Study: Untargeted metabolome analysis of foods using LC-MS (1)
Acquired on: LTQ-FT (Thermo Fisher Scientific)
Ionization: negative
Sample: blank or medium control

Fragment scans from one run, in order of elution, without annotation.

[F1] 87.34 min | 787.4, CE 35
769.3 16
768.6 9
751.8 17
750.7 6
748.7 12
741.3 10
740.5 10
457.3 41
456.2 100
454.3 8

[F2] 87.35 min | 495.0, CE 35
479.2 11
477.4 6
476.2 14
458.3 9
457.3 7
456.2 15
431.1 100

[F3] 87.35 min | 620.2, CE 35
611.2 17
602.4 8
601.5 4
584.3 11
574.9 7
573.9 100
556.4 5
524.4 12
410.3 7
373.3 4

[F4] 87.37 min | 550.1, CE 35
543.1 22
534.1 25
516.4 17
515.7 16
507.1 16
506.1 20
456.3 100
455.3 36
221.9 63
220.0 27

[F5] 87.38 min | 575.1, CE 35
557.3 5
556.4 11
531.2 100
530.5 20
529.2 10
519.4 4
501.1 24
487.3 10
478.3 5
457.3 11

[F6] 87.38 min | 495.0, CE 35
485.6 4
479.3 10
477.2 10
476.2 9
472.0 5
458.2 13
456.3 17
448.2 5
431.0 100

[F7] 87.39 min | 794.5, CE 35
777.6 7
772.7 20
759.1 9
749.5 100
748.5 25
731.2 6
464.4 5

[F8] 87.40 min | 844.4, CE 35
825.9 18
824.4 5
806.5 5
800.9 9
799.3 9
797.8 7
748.6 36
514.2 100
496.2 8
243.0 5

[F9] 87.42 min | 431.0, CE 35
430.9 27
416.3 4
413.0 11
412.3 22
386.2 13
384.4 9
358.5 7
341.3 4
281.1 100
169.1 80

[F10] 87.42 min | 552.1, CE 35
534.0 24
516.1 48
513.9 24
507.4 18
506.2 31
456.2 100
455.3 17
454.6 20
221.8 90
203.9 37

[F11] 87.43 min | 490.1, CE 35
472.4 16
471.3 5
470.3 4
454.2 100
444.3 14
443.4 7

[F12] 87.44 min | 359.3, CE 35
343.3 5
341.3 100
